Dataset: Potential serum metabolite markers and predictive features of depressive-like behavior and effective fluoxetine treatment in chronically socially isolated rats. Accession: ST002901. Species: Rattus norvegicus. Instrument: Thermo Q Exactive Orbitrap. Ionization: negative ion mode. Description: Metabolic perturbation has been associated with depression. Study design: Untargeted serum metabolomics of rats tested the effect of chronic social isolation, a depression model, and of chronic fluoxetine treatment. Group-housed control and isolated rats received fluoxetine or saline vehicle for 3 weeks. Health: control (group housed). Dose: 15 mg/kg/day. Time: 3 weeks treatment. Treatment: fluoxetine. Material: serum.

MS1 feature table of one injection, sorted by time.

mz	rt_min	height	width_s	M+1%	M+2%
363.0489	4.54	2.0e5	16	15	31
176.0572	4.54	1.4e5	20	-	-
148.0344	4.54	7.7e4	102	19	-
824.3541	4.54	7.1e4	16	42	-
60.0110	4.54	5.7e4	10	-	-
725.2788	4.54	5.1e4	16	43	-
490.9740	4.54	3.5e4	16	-	-
548.1439	4.54	3.5e4	26	-	-
528.2630	4.54	3.0e4	16	-	-
578.2463	4.54	2.7e4	13	-	-
181.0186	4.54	2.6e4	20	-	-
167.8375	4.54	2.4e4	36	-	-
483.1188	4.54	2.4e4	16	-	-
132.9014	4.54	1.6e4	46	-	-
562.0638	4.54	1.4e4	23	-	-
222.9922	4.54	1.4e4	30	-	-
175.0621	4.54	1.3e4	26	-	-
291.0894	4.54	1.2e4	13	-	-
171.8324	4.54	1.0e4	26	-	-
134.8958	4.60	3.2e5	33	-	-
213.0021	4.60	1.2e5	20	-	-
79.9569	4.60	1.1e5	23	-	-
239.0776	4.60	5.8e4	33	-	-
229.0487	4.60	5.3e4	13	-	-
211.9207	4.60	3.7e4	20	-	-
79.9558	4.60	3.3e4	13	-	-
145.0153	4.60	2.9e4	30	-	-
257.0437	4.60	2.3e4	20	-	-
246.0984	4.60	1.6e4	26	-	-
237.0443	4.60	1.6e4	17	-	-
60.0101	4.60	1.1e4	13	-	-
105.0204	4.65	1.7e5	13	-	-
132.0465	4.65	1.7e5	20	-	-
79.9573	4.65	1.3e5	16	-	-
160.8429	4.65	9.5e4	36	-	-
162.8401	4.65	8.4e4	40	-	-
80.9655	4.65	5.2e4	13	-	-
205.0722	4.65	4.5e4	20	-	-
279.9894	4.65	4.0e4	23	-	-
310.1156	4.65	3.9e4	16	-	-
581.3326	4.65	3.2e4	23	30	-
152.0363	4.65	3.1e4	26	-	-
169.8349	4.65	2.6e4	36	-	-
327.0449	4.65	2.5e4	13	-	-
345.0549	4.65	2.4e4	16	-	-
210.9946	4.65	1.9e4	16	-	-
276.0180	4.65	1.9e4	13	-	-
271.9576	4.65	1.3e4	20	-	-
511.2553	4.65	1.2e4	30	-	-
229.9766	4.71	2.9e5	20	9	-
291.9590	4.71	2.8e5	16	7	8
212.0136	4.71	2.1e5	16	-	-
442.0383	4.71	1.6e5	16	20	-
655.0480	4.71	1.4e5	16	39	-
212.0113	4.71	9.5e4	26	-	-
388.0343	4.71	9.2e4	20	-	-
212.0166	4.71	6.4e4	20	-	-
638.0218	4.71	5.8e4	13	-	-
212.0196	4.71	5.0e4	20	-	-
409.0234	4.71	4.9e4	26	-	-
677.0302	4.71	4.3e4	13	-	-
212.0861	4.71	3.9e4	20	-	-
729.2736	4.71	3.3e4	16	-	-
576.2305	4.71	3.1e4	16	-	-
399.0501	4.71	2.8e4	23	-	-
278.0701	4.71	2.8e4	30	-	-
794.3430	4.71	2.5e4	16	-	-
726.3108	4.71	2.4e4	20	-	-
398.9358	4.71	2.2e4	20	-	-
718.5205	4.71	1.9e4	20	-	-
360.0392	4.71	1.8e4	16	-	-
150.0205	4.71	1.7e4	13	-	-
137.8930	4.71	1.3e4	33	-	-
315.1711	4.71	1.3e4	13	-	-
255.8222	4.71	1.2e4	30	-	-
179.8833	4.71	1.0e4	13	-	-
563.0546	4.76	2.7e5	13	29	-
446.9937	4.76	2.1e5	20	20	12
731.2655	4.76	5.3e4	23	-	-
115.0162	4.76	4.4e4	13	-	-
108.0466	4.76	3.5e4	20	-	-
269.9608	4.76	3.4e4	26	-	-
242.0130	4.76	3.3e4	23	-	-
672.3056	4.76	3.2e4	23	37	-
470.0695	4.76	3.1e4	20	-	-
491.0798	4.76	2.9e4	16	-	-
499.2737	4.76	2.6e4	20	-	-
79.9550	4.76	2.2e4	30	-	-
462.9677	4.76	1.9e4	20	-	-
341.0877	4.76	1.8e4	13	-	-
311.9276	4.76	1.7e4	16	-	-
211.9694	4.76	1.6e4	16	-	-
137.0367	4.82	3.5e5	16	11	-
299.0771	4.82	1.3e5	20	18	-
387.0504	4.82	8.1e4	13	-	-
296.9796	4.82	5.8e4	20	-	-
89.0349	4.82	4.7e4	13	-	-
93.0466	4.82	3.2e4	13	-	-
431.0765	4.82	2.8e4	13	-	-
351.0566	4.82	2.3e4	30	-	-
560.0676	4.82	2.0e4	16	-	-
145.9247	4.82	1.2e4	133	-	-
257.8194	4.82	1.2e4	43	-	-
199.0385	4.87	9.9e4	20	-	-
530.2608	4.87	8.2e4	20	39	-
209.0673	4.87	7.2e4	36	-	-
173.0575	4.87	6.7e4	26	-	-
157.0264	4.87	6.5e4	16	-	-
554.3160	4.87	3.9e4	30	40	-
206.0133	4.87	3.8e4	20	-	-
410.0159	4.87	2.9e4	10	-	-
671.3220	4.87	2.7e4	13	-	-
201.0354	4.87	2.1e4	40	-	-
567.3175	4.87	2.1e4	26	-	-
293.1240	4.87	2.0e4	40	-	-
246.9916	4.87	2.0e4	23	-	-
531.1500	4.87	1.9e4	13	-	-
362.0728	4.87	1.7e4	16	-	-
294.1015	4.87	1.6e4	20	-	-
286.0392	4.87	1.4e4	20	-	-
278.9985	4.87	9.3e3	13	-	-
134.0484	4.93	3.3e5	13	-	-
115.0049	4.93	2.8e5	30	6	-
218.0673	4.93	1.4e5	23	-	-
203.0375	4.93	8.6e4	33	-	-
93.0101	4.93	3.0e4	33	-	-
277.0827	4.93	2.2e4	17	-	-
202.0412	4.93	2.1e4	23	-	-
253.0929	4.93	1.7e4	53	-	-
233.0475	4.93	1.5e4	23	-	-
375.1938	4.93	1.3e4	16	-	-
372.1775	4.93	1.1e4	17	-	-
176.9944	4.93	1.1e4	30	-	-
185.1189	4.93	9.7e3	60	-	-
130.0521	4.98	1.3e5	27	-	-
259.0181	4.98	5.3e4	20	-	-
220.9765	4.98	3.7e4	33	-	-
350.0724	4.98	1.9e4	13	-	-
89.0422	4.98	1.5e4	53	-	-
232.0074	4.98	1.4e4	20	-	-
358.9550	4.98	1.3e4	17	-	-
123.0339	4.98	1.2e4	23	-	-
226.0572	4.98	1.0e4	20	-	-
254.9957	5.04	9.0e4	23	-	-
254.9929	5.04	7.2e4	17	-	-
247.0631	5.04	6.6e4	20	-	-
248.0774	5.04	5.1e4	23	-	-
254.9998	5.04	3.0e4	23	-	-
533.1659	5.04	2.8e4	27	26	-
386.0662	5.04	2.4e4	20	-	-
174.0493	5.04	1.6e4	17	-	-
246.0667	5.04	1.5e4	20	-	-
439.1607	5.04	1.4e4	23	-	-
88.0411	5.04	1.4e4	27	-	-
175.0378	5.04	1.0e4	27	-	-
89.0084	5.04	9.7e3	27	-	-
195.0516	5.09	2.2e5	37	8	-
149.0465	5.09	1.9e5	23	6	-
230.9971	5.09	1.7e5	27	21	-
71.0139	5.09	1.5e5	23	4	-
323.0704	5.09	9.4e4	23	18	-
239.0773	5.09	9.1e4	20	-	-
131.0361	5.09	9.1e4	23	-	-
176.0183	5.09	8.0e4	20	-	-
212.0417	5.09	5.9e4	20	-	-
125.9301	5.09	5.2e4	159	-	-
553.3012	5.09	5.2e4	20	-	-
63.7466	5.09	4.9e4	23	-	-
260.0019	5.09	3.5e4	27	-	-
114.0209	5.09	2.7e4	33	-	-
188.0030	5.09	2.5e4	20	-	-
134.0008	5.09	2.4e4	240	-	-
263.0579	5.09	2.2e4	33	-	-
162.0239	5.09	1.8e4	23	-	-
297.0613	5.09	1.8e4	47	-	-
254.0387	5.09	1.3e4	40	-	-
531.8539	5.09	1.2e4	17	-	-
96.9609	5.09	1.1e4	23	-	-
305.0600	5.09	1.1e4	17	-	-
269.0877	5.09	1.1e4	13	-	-
325.0959	5.09	1.1e4	30	-	-
240.0645	5.09	1.1e4	13	-	-
89.0380	5.09	1.0e4	30	-	-
150.9925	5.09	9.5e3	56	-	-
106.0058	5.09	9.0e3	20	-	-
185.0229	5.15	4.0e5	27	7	30
92.0351	5.15	2.7e5	83	-	-
132.0313	5.15	1.2e5	17	-	-
146.9671	5.15	7.3e4	37	-	-
421.1101	5.15	6.6e4	17	-	-
205.0723	5.15	3.8e4	33	-	-
177.0297	5.15	3.4e4	53	-	-
156.0313	5.15	2.7e4	23	-	-
277.0736	5.15	2.2e4	30	-	-
361.0878	5.15	2.2e4	33	-	-
112.0417	5.15	1.8e4	27	-	-
232.0831	5.15	1.7e4	23	-	-
742.3587	5.15	1.4e4	33	-	-
69.0345	5.15	1.2e4	33	-	-
167.0359	5.15	1.2e4	36	-	-
232.9835	5.15	1.2e4	33	-	-
208.0289	5.15	1.1e4	37	-	-
129.0400	5.15	1.1e4	66	-	-
102.0207	5.15	1.1e4	20	-	-
187.0620	5.15	1.1e4	30	-	-
200.0029	5.15	1.0e4	13	-	-
98.9078	5.15	9.6e3	37	-	-
335.1095	5.21	2.4e5	17	14	-
250.0681	5.21	1.2e5	20	-	-
351.1045	5.21	8.9e4	17	-	-
265.0827	5.21	8.4e4	17	-	-
433.1576	5.21	7.1e4	13	-	-
305.0335	5.21	6.6e4	23	-	-
127.0525	5.21	4.7e4	20	-	-
223.0496	5.21	4.5e4	20	-	-
365.1202	5.21	4.2e4	17	-	-
272.0500	5.21	4.2e4	20	-	-
458.0873	5.21	4.1e4	13	-	-
89.0481	5.21	3.6e4	40	-	-
234.0670	5.21	3.4e4	13	-	-
169.0627	5.21	2.7e4	20	-	-
531.2997	5.21	2.6e4	23	-	-
175.0334	5.21	2.3e4	20	-	-
143.0836	5.21	2.2e4	17	-	-
175.0174	5.21	2.1e4	47	-	-
191.0569	5.21	1.9e4	33	-	-
99.0461	5.21	1.1e4	63	-	-
94.9816	5.21	1.1e4	13	-	-
173.0072	5.21	9.6e3	20	-	-
245.1143	5.26	5.1e5	20	11	-
167.0570	5.26	4.6e5	13	-	-
219.0685	5.26	2.5e5	20	-	-
251.0945	5.26	2.0e5	13	-	-
163.0622	5.26	1.4e5	50	-	-
235.0634	5.26	9.6e4	20	-	-
556.3313	5.26	7.7e4	27	33	-
211.0829	5.26	7.7e4	17	-	-
145.0629	5.26	7.5e4	20	-	-
125.0732	5.26	5.7e4	20	-	-
218.0722	5.26	5.3e4	20	-	-
186.0416	5.26	4.5e4	60	-	-
311.1683	5.26	3.6e4	53	-	-
236.0600	5.26	3.6e4	20	-	-
281.0905	5.26	2.9e4	13	-	-
279.0891	5.26	2.7e4	20	-	-
204.0516	5.26	2.7e4	20	-	-
305.0684	5.26	2.6e4	17	-	-
262.0752	5.26	2.2e4	13	-	-
323.0595	5.26	2.1e4	23	-	-
530.2789	5.26	2.1e4	20	-	-
102.9579	5.26	2.1e4	47	-	-
188.0702	5.26	1.9e4	17	-	-
230.0674	5.26	1.8e4	20	-	-
96.9610	5.26	1.6e4	23	-	-
423.1290	5.26	1.2e4	33	-	-
94.9727	5.26	1.2e4	33	-	-
124.9727	5.26	9.7e3	37	-	-
86.0001	5.32	3.5e5	37	-	-
185.0133	5.32	2.4e5	17	-	-
133.0518	5.32	1.0e5	143	-	-
411.1076	5.32	9.2e4	20	25	38
201.0543	5.32	5.9e4	13	-	-
249.0788	5.32	4.7e4	17	-	-
265.1476	5.32	4.6e4	60	-	-
438.1267	5.32	4.5e4	20	-	-
92.9287	5.32	4.5e4	37	-	-
146.0292	5.32	4.4e4	47	-	-
421.1360	5.32	4.3e4	20	-	-
190.0728	5.32	4.3e4	46	-	-
234.0080	5.32	4.0e4	13	-	-
539.2860	5.32	2.2e4	17	-	-
169.8348	5.32	2.2e4	20	-	-
133.0152	5.32	2.1e4	37	-	-
269.1141	5.32	2.1e4	23	-	-
255.0878	5.32	2.0e4	37	-	-
117.9301	5.32	1.9e4	33	-	-
248.9218	5.32	1.9e4	37	-	-
263.0772	5.32	1.7e4	20	-	-
154.0156	5.32	1.7e4	96	-	-
167.8377	5.32	1.6e4	20	-	-
197.0072	5.32	1.4e4	47	-	-
61.9897	5.32	1.4e4	33	-	-
269.9473	5.32	1.4e4	43	-	-
417.1765	5.32	1.3e4	70	-	-
186.9153	5.32	1.2e4	17	-	-
833.5193	5.32	1.1e4	33	-	-
146.9842	5.32	1.0e4	33	-	-
129.9769	5.32	9.9e3	27	-	-
154.9972	5.32	9.1e3	30	-	-
119.9482	5.37	5.7e4	37	-	-
206.0498	5.37	2.9e4	37	-	-
94.9258	5.37	2.8e4	33	-	-
165.0777	5.37	2.8e4	23	-	-
271.1008	5.37	2.6e4	20	-	-
121.9453	5.37	2.1e4	33	-	-
162.9790	5.37	1.8e4	47	-	-
116.9221	5.37	1.3e4	90	-	-
340.1038	5.37	1.3e4	20	-	-
277.0022	5.43	3.4e5	23	10	5
431.1418	5.43	5.0e4	17	-	-
375.1301	5.43	4.9e4	24	-	-
164.8369	5.43	3.1e4	57	-	-
456.0717	5.43	3.1e4	13	-	-
505.0982	5.43	1.7e4	20	-	-
189.9978	5.43	1.6e4	47	-	-
307.9694	5.43	1.6e4	13	-	-
528.2624	5.43	1.6e4	20	-	-
343.1396	5.43	1.6e4	53	-	-
227.9977	5.48	4.6e5	20	10	6
419.0943	5.48	2.8e5	17	17	-
404.9664	5.48	9.1e4	20	-	-
472.0660	5.48	8.6e4	17	-	-
406.9633	5.48	6.6e4	20	-	-
521.0716	5.48	6.1e4	13	-	-
197.0462	5.48	4.6e4	23	-	-
367.0453	5.48	4.5e4	17	-	-
391.0998	5.48	4.3e4	17	-	-
371.0055	5.48	4.0e4	17	-	-
357.0554	5.48	3.3e4	13	-	-
341.0795	5.48	3.2e4	13	-	-
293.1101	5.48	3.2e4	20	-	-
280.0360	5.48	2.9e4	13	-	-
294.0650	5.48	2.7e4	27	-	-
280.9503	5.48	2.6e4	13	-	-
291.0984	5.48	2.2e4	17	-	-
408.9604	5.48	2.2e4	17	-	-
148.0415	5.48	2.1e4	17	-	-
297.1527	5.48	1.8e4	50	-	-
360.9983	5.48	1.7e4	13	-	-
509.2170	5.48	1.6e4	17	-	-
257.8194	5.48	1.6e4	27	-	-
69.7611	5.48	1.5e4	13	-	-
153.0316	5.48	1.5e4	86	-	-
569.2533	5.48	1.3e4	13	-	-
145.0418	5.48	1.2e4	20	-	-
213.0885	5.48	1.1e4	17	-	-
349.0888	5.54	4.8e5	17	14	-
467.0610	5.54	4.4e5	17	20	-
230.1148	5.54	3.2e5	20	12	-
111.0214	5.54	2.4e5	17	-	-
110.0261	5.54	2.2e5	17	-	-
363.1045	5.54	1.6e5	17	16	-
331.0782	5.54	1.1e5	17	-	-
152.0363	5.54	1.0e5	13	-	-
200.0572	5.54	1.0e5	17	-	-
523.1080	5.54	7.8e4	17	-	-
122.0260	5.54	6.5e4	20	-	-
244.0596	5.54	4.8e4	13	-	-
474.1841	5.54	3.5e4	13	-	-
311.0496	5.54	3.1e4	13	-	-
82.0303	5.54	2.9e4	17	-	-
365.0658	5.54	2.8e4	10	-	-
430.1103	5.54	2.6e4	17	-	-
60.7666	5.54	2.1e4	13	-	-
187.1095	5.54	1.6e4	17	-	-
353.1999	5.54	1.5e4	53	-	-
124.0164	5.54	1.2e4	33	-	-
91.0043	5.59	5.0e5	96	-	-
758.3548	5.59	4.6e5	13	47	14
484.0666	5.59	3.8e5	13	21	-
424.1030	5.59	2.2e5	13	17	-
123.9722	5.59	1.1e5	17	-	-
160.8430	5.59	1.0e5	53	-	-
140.0365	5.59	8.5e4	20	-	-
738.2838	5.59	6.9e4	17	39	-
513.1358	5.59	6.1e4	13	-	-
244.0285	5.59	5.8e4	20	-	-
583.2547	5.59	4.8e4	13	-	-
756.3384	5.59	4.5e4	20	51	-
150.0240	5.59	4.3e4	17	-	-
475.0664	5.59	3.5e4	13	-	-
572.2424	5.59	2.9e4	30	-	-
163.9093	5.59	2.5e4	33	-	-
777.2709	5.59	2.1e4	13	-	-
159.0334	5.59	1.9e4	30	-	-
745.4067	5.59	1.7e4	17	-	-
125.8743	5.59	1.7e4	33	-	-
177.0348	5.59	1.6e4	17	-	-
151.0272	5.59	1.5e4	13	-	-
194.0829	5.59	1.2e4	93	-	-
86.0001	5.65	3.4e5	30	-	-
160.0413	5.65	3.2e5	20	-	-
173.0099	5.65	3.1e5	20	7	-
269.0666	5.65	2.6e5	17	18	-
230.9971	5.65	2.4e5	20	12	-
197.8086	5.65	2.1e5	23	-	-
195.8114	5.65	1.6e5	17	-	-
66.0097	5.65	1.5e5	67	-	-
261.0072	5.65	1.4e5	20	-	-
158.0468	5.65	1.0e5	27	-	-
136.8928	5.65	9.8e4	53	-	-
152.9986	5.65	9.2e4	17	-	-
199.8057	5.65	8.8e4	23	-	-
135.9721	5.65	8.8e4	57	-	-
554.3154	5.65	8.4e4	23	27	-
536.2093	5.65	6.8e4	17	-	-
93.0101	5.65	5.0e4	47	-	-
246.9918	5.65	4.4e4	20	-	-
85.0299	5.65	3.8e4	27	-	-
599.2621	5.65	2.2e4	27	-	-
